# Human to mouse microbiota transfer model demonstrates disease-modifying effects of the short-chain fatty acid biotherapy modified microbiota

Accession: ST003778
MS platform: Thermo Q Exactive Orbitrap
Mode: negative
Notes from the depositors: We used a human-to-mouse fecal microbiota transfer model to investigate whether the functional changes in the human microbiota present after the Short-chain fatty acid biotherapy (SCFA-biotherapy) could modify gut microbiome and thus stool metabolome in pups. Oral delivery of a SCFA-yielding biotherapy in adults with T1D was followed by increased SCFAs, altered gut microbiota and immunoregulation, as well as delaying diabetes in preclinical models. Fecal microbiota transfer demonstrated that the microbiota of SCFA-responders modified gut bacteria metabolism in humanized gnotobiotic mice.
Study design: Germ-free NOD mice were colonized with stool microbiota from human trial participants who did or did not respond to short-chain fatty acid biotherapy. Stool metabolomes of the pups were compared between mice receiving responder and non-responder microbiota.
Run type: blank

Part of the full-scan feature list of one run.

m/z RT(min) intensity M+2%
180.9260 8.21 8.5e4 -
94.9835 8.21 8.1e4 -
536.2924 8.26 8.4e4 -
699.3740 8.26 7.9e4 -
114.0559 8.27 7.4e4 -
171.1025 8.29 9.5e4 -
182.9310 8.29 9.4e4 -
100.9880 8.30 8.0e4 -
246.8977 8.30 6.3e4 -
140.9655 8.30 5.7e4 -
142.9171 8.32 5.2e4 -
200.9416 8.33 5.8e4 -
130.0871 8.37 1.2e5 -
238.1278 8.37 1.0e5 -
269.0451 8.37 4.9e4 -
110.0245 8.37 3.7e4 -
101.0242 8.38 1.0e5 -
402.8713 8.38 5.7e4 -
417.9746 8.41 1.1e5 -
220.1787 8.41 8.8e4 -
107.9339 8.41 7.6e4 -
523.8184 8.41 6.2e4 -
242.2206 8.41 4.3e4 -
167.0576 8.43 1.6e5 -
145.9705 8.43 1.1e5 -
258.9089 8.43 9.3e4 -
458.8281 8.43 8.7e4 -
119.0348 8.43 7.8e4 -
222.1579 8.43 5.9e4 -
379.8807 8.43 5.3e4 -
540.8146 8.46 9.9e4 -
233.1544 8.46 9.6e4 -
157.0507 8.46 8.6e4 -
462.8681 8.47 9.3e4 -
425.8436 8.47 6.7e4 -
473.3104 8.47 6.3e4 -
228.9567 8.47 5.7e4 -
431.8671 8.47 5.0e4 -
124.0402 8.49 9.1e4 -
401.3684 8.49 5.8e4 -
483.9465 8.50 8.1e4 -
335.8993 8.52 9.8e4 -
373.8836 8.52 7.9e4 -
405.8466 8.52 5.8e4 -
246.9419 8.54 6.1e4 -
352.8939 8.54 4.0e4 -
503.8229 8.55 1.0e5 -
250.1444 8.55 7.0e4 -
562.7970 8.57 1.3e5 -
238.1276 8.57 6.6e4 -
95.9855 8.57 5.6e4 -
320.9016 8.57 5.2e4 -
406.8699 8.57 4.7e4 -
91.0219 8.57 3.9e4 -
171.1025 8.58 9.7e4 -
129.0920 8.58 5.0e4 -
336.8986 8.58 5.0e4 -
368.3830 8.60 8.9e4 -
126.9048 8.60 5.9e4 -
377.9821 8.61 1.2e5 -
579.8111 8.63 7.0e4 -
205.1594 8.63 6.7e4 -
165.0190 8.63 6.1e4 -
142.0508 8.63 5.6e4 -
250.9396 8.63 5.4e4 -
522.8050 8.64 1.7e5 -
161.0455 8.64 5.5e4 -
186.1131 8.64 4.6e4 -
146.9793 8.64 4.1e4 -
170.9966 8.66 7.3e4 -
568.8305 8.66 7.1e4 -
144.9706 8.66 5.4e4 -
222.1580 8.67 5.9e4 -
165.0553 8.67 5.4e4 -
166.9835 8.67 5.3e4 -
353.8876 8.67 5.3e4 -
101.9806 8.69 1.5e5 -
250.1446 8.70 8.9e4 -
180.9580 8.72 5.8e4 -
348.3872 8.74 7.2e4 -
94.9837 8.75 8.0e4 -
171.1390 8.77 5.6e4 -
138.9413 8.81 8.0e4 -
200.0022 8.83 1.7e5 -
643.9561 8.84 1.3e5 -
326.0651 8.86 1.7e5 -
250.1441 8.86 6.0e4 -
672.4355 8.87 1.0e5 -
470.8372 8.87 8.0e4 -
157.0503 8.87 6.6e4 -
537.9933 8.89 1.7e5 -
277.2171 8.89 1.1e5 -
144.9812 8.89 8.8e4 -
216.8300 8.89 6.1e4 -
238.0518 8.90 7.4e4 -
146.9792 8.90 6.9e4 -
970.0450 8.92 6.9e4 -
577.9855 8.94 9.3e4 -
171.0662 8.94 6.4e4 -
402.8716 8.94 5.7e4 -
314.8997 8.95 9.1e4 -
126.9048 8.95 5.0e4 -
131.0350 8.95 4.2e4 -
221.0817 8.97 8.5e4 -
297.2434 8.97 7.6e4 -
136.8626 8.98 1.2e5 -
250.9202 8.98 7.5e4 -
180.9578 8.98 7.2e4 -
220.1784 8.98 6.0e4 -
129.0555 8.98 5.9e4 -
165.0190 8.98 5.4e4 -
235.1699 9.00 9.6e4 -
298.1894 9.01 6.7e4 -
418.8647 9.01 5.7e4 -
250.9399 9.01 4.9e4 -
473.3105 9.03 7.5e4 -
490.3042 9.03 7.4e4 -
265.1476 9.04 9.3e4 -
137.0354 9.06 7.8e4 -
406.8688 9.06 6.7e4 -
802.7376 9.06 6.7e4 -
253.2173 9.06 6.2e4 -
246.9420 9.06 6.2e4 -
405.8459 9.08 7.6e4 -
238.1081 9.08 7.6e4 -
228.9568 9.08 6.8e4 -
210.0793 9.08 4.8e4 -
199.1701 9.09 1.5e5 -
212.8345 9.09 1.2e5 -
200.9416 9.09 9.2e4 -
205.1594 9.09 5.3e4 -
154.0871 9.11 1.0e5 -
556.8035 9.11 9.9e4 -
306.8970 9.11 7.8e4 -
303.9050 9.11 7.2e4 -
246.8975 9.11 6.1e4 -
431.8674 9.12 8.9e4 -
373.8838 9.12 8.8e4 -
662.7675 9.12 7.7e4 -
117.0190 9.14 5.9e4 -
248.9730 9.15 6.2e4 -
154.0508 9.15 5.8e4 -
417.9746 9.17 1.0e5 -
392.8545 9.17 6.4e4 -
229.9351 9.17 6.1e4 -
125.0241 9.17 4.3e4 -
164.0351 9.18 1.1e5 -
188.9304 9.18 8.4e4 -
140.9656 9.18 6.7e4 -
320.9024 9.18 6.5e4 -
589.9107 9.18 6.5e4 -
620.7837 9.18 5.8e4 -
348.8873 9.20 7.7e4 -
246.9296 9.20 7.5e4 -
540.8134 9.20 7.3e4 -
425.8428 9.21 1.1e5 -
590.8124 9.21 9.7e4 -
166.9835 9.21 9.0e4 -
564.7915 9.21 5.2e4 -
288.8864 9.23 9.7e4 -
473.3105 9.25 7.0e4 -
393.2002 9.25 6.0e4 -
185.6072 9.26 1.0e5 -
946.6577 9.26 1.0e5 -
336.8946 9.26 8.7e4 -
253.2172 9.26 8.6e4 -
568.8303 9.26 8.5e4 -
1014.6660 9.28 1.1e5 -
221.0816 9.28 7.3e4 -
908.7018 9.29 1.0e5 -
629.7844 9.29 8.6e4 -
409.8649 9.29 8.6e4 -
295.9064 9.29 8.4e4 -
138.9412 9.29 7.9e4 -
165.0192 9.29 5.9e4 -
146.9795 9.29 4.4e4 -
312.0110 9.31 1.1e5 -
734.7312 9.31 8.9e4 -
170.9967 9.31 8.6e4 -
246.9420 9.31 7.3e4 -
442.8541 9.31 7.2e4 -
654.7842 9.31 6.5e4 -
145.9705 9.32 1.3e5 -
290.0290 9.32 5.5e4 -
235.1700 9.34 8.5e4 -
771.7390 9.34 6.8e4 -
210.0799 9.34 5.7e4 -
142.9170 9.34 4.9e4 -
250.9202 9.35 9.2e4 -
673.7646 9.37 7.1e4 -
597.3859 9.37 5.6e4 -
483.9467 9.38 8.3e4 -
441.8624 9.38 6.7e4 -
95.9855 9.38 6.6e4 -
222.1580 9.38 5.7e4 -
92.0653 9.38 5.5e4 -
662.7674 9.40 1.1e5 -
171.1024 9.40 9.1e4 -
738.7571 9.40 7.6e4 -
143.0347 9.40 6.2e4 -
609.7871 9.42 1.3e5 -
453.8493 9.42 1.1e5 -
180.9259 9.42 9.4e4 -
372.8603 9.42 7.5e4 -
410.8239 9.42 5.3e4 -
606.7800 9.43 1.4e5 -
640.7785 9.43 1.1e5 -
233.1543 9.43 8.5e4 -
924.6693 9.43 7.3e4 -
791.7379 9.45 8.7e4 -
205.1595 9.45 8.2e4 -
495.8365 9.45 7.3e4 -
189.9425 9.45 6.3e4 -
473.3103 9.45 6.0e4 -
405.8459 9.46 7.7e4 -
294.8861 9.46 7.0e4 -
136.8626 9.48 1.5e5 -
336.8911 9.48 1.4e5 -
490.3059 9.48 8.0e4 -
114.0558 9.48 7.1e4 -
690.7579 9.48 6.7e4 -
161.0453 9.48 6.7e4 -
157.0503 9.48 6.0e4 -
180.9580 9.48 6.0e4 -
840.6954 9.49 1.6e5 -
303.9040 9.49 1.3e5 -
1036.6487 9.51 8.1e4 -
682.7701 9.52 9.4e4 -
613.7981 9.52 8.2e4 -
250.1444 9.52 6.9e4 -
238.1082 9.52 6.4e4 -
402.8714 9.54 1.0e5 -
246.8976 9.54 5.5e4 -
171.1388 9.54 5.4e4 -
601.8017 9.55 8.3e4 -
540.8124 9.55 6.3e4 -
189.9425 9.55 6.2e4 -
523.8193 9.57 1.3e5 -
562.7972 9.57 1.1e5 -
250.9202 9.57 1.0e5 -
171.1024 9.57 9.7e4 -
137.0354 9.57 9.6e4 -
140.9191 9.57 6.2e4 -
101.0606 9.57 5.1e4 -
200.9417 9.59 9.8e4 -
119.0347 9.59 7.8e4 -
924.6750 9.59 7.8e4 -
154.9471 9.59 5.2e4 -
295.9065 9.60 9.6e4 -
713.4713 9.60 7.5e4 -
442.8568 9.60 6.2e4 -
117.0191 9.60 6.2e4 -
576.8043 9.62 1.1e5 -
107.9339 9.62 8.2e4 -
507.8347 9.62 7.7e4 -
138.9413 9.62 7.5e4 -
144.9698 9.62 6.7e4 -
229.9347 9.63 8.4e4 -
632.7918 9.63 7.0e4 -
246.9293 9.63 6.6e4 -
564.7917 9.63 5.8e4 -
453.3344 9.65 1.2e5 -
526.8341 9.65 1.1e5 -
188.9306 9.65 7.9e4 -
88.0402 9.65 6.0e4 -
298.1902 9.66 9.1e4 -
248.1031 9.66 8.5e4 -
306.8968 9.68 6.2e4 -
946.6594 9.69 8.3e4 -
473.8581 9.69 7.7e4 -
246.9419 9.69 6.8e4 -
115.0398 9.69 6.8e4 -
368.3829 9.71 1.2e5 -
462.8695 9.71 1.1e5 -
222.1578 9.71 8.1e4 -
609.7868 9.73 9.7e4 -
373.8837 9.74 1.2e5 -
336.8935 9.74 1.2e5 -
233.1544 9.74 1.1e5 -
334.8763 9.74 8.9e4 -
662.7675 9.74 8.2e4 -
101.0606 9.74 6.4e4 -
531.2540 9.76 1.2e5 -
348.8875 9.76 8.3e4 -
100.9747 9.76 6.4e4 -
90.0275 9.77 1.6e5 -
685.7760 9.77 1.3e5 -
182.9310 9.77 1.1e5 -
107.9339 9.77 8.3e4 -
101.0242 9.77 7.2e4 -
238.9127 9.79 1.5e5 -
288.8860 9.79 9.4e4 -
92.0653 9.79 6.0e4 -
223.7981 9.80 6.5e4 -
102.0559 9.82 9.1e4 -
166.9835 9.82 8.4e4 -
94.9836 9.82 8.0e4 -
253.2168 9.82 7.9e4 -
320.9026 9.82 7.6e4 -
246.9296 9.85 9.4e4 -
117.0192 9.85 7.3e4 -
166.9499 9.85 5.2e4 -
590.8112 9.86 1.1e5 -
142.9169 9.86 6.3e4 -
173.0952 9.88 1.3e5 -
533.2528 9.88 8.7e4 -
134.9611 9.88 8.1e4 -
144.9697 9.88 7.4e4 -
100.9968 9.88 6.9e4 -
170.9965 9.89 1.2e5 -
576.8025 9.89 8.8e4 -
613.7970 9.89 8.2e4 -
124.0402 9.91 1.0e5 -
632.7948 9.91 8.6e4 -
161.0454 9.93 8.9e4 -
652.7863 9.96 1.3e5 -
259.0758 9.96 7.7e4 -
491.9902 9.96 7.3e4 -
194.9056 9.96 5.9e4 -
628.7690 9.97 1.7e5 -
138.9413 9.97 7.2e4 -
139.0070 9.99 8.5e4 -
115.0399 9.99 7.4e4 -
154.0873 9.99 6.5e4 -
288.1562 10.00 8.9e4 -
629.7830 10.03 9.6e4 -
654.7848 10.05 1.3e5 -
167.9315 10.05 1.1e5 -
101.0242 10.05 9.6e4 -
738.7569 10.05 8.8e4 -
144.9705 10.05 7.9e4 -
258.9089 10.06 1.5e5 -
946.6597 10.06 6.6e4 -
526.8306 10.08 1.2e5 -
425.8426 10.08 7.8e4 -
352.8632 10.11 1.5e5 -
802.7366 10.11 1.2e5 -
100.9883 10.13 1.5e5 -
200.9417 10.13 7.8e4 -
124.0403 10.13 6.5e4 -
568.8301 10.14 1.1e5 -
924.6724 10.14 9.1e4 -
100.9773 10.14 7.4e4 -
103.9987 10.16 1.7e5 -
180.9581 10.16 8.6e4 -
250.9205 10.16 8.1e4 -
253.2173 10.16 6.5e4 -
576.8033 10.17 1.3e5 -
462.8690 10.17 1.1e5 -
189.9426 10.20 9.7e4 -
142.9172 10.20 5.0e4 -
237.0911 10.22 1.5e5 -
312.0109 10.22 1.0e5 -
133.0456 10.22 9.1e4 -
220.1785 10.22 8.5e4 -
164.0351 10.23 1.2e5 -
166.0471 10.23 9.2e4 -
295.9063 10.25 1.2e5 -
229.9350 10.25 9.8e4 -
629.7841 10.25 9.1e4 -
771.7410 10.25 8.7e4 -
107.9339 10.25 5.9e4 -
92.0655 10.27 8.9e4 -
713.4732 10.27 7.3e4 -
114.0558 10.27 7.1e4 -
402.8715 10.27 6.7e4 -
523.8210 10.28 1.4e5 -
233.1546 10.28 1.1e5 -
212.8346 10.28 6.7e4 -
458.8274 10.30 1.5e5 -
441.8630 10.30 8.1e4 -
100.9739 10.30 6.2e4 -
533.2515 10.31 9.2e4 -
167.9316 10.31 7.0e4 -
145.9705 10.33 1.3e5 -
453.3344 10.33 1.0e5 -
492.8322 10.33 7.8e4 -
126.9047 10.33 7.0e4 -
540.8138 10.34 8.0e4 -
115.0763 10.34 6.9e4 -
442.8543 10.36 9.4e4 -
288.1565 10.36 8.5e4 -
336.8911 10.37 1.7e5 -
250.9396 10.37 9.0e4 -
735.7454 10.37 6.4e4 -
840.6953 10.39 1.3e5 -
791.7376 10.39 1.0e5 -
495.8366 10.39 9.6e4 -
306.8971 10.39 7.8e4 -
167.9607 10.39 6.7e4 -
205.1594 10.42 1.1e5 -
235.1698 10.42 9.2e4 -
139.9754 10.42 6.6e4 -
166.9834 10.44 6.9e4 -
246.9297 10.45 1.1e5 -
314.1244 10.45 9.4e4 -
118.9515 10.45 8.5e4 -
946.6551 10.45 7.7e4 -
170.9967 10.47 1.0e5 -
535.2877 10.47 1.0e5 -
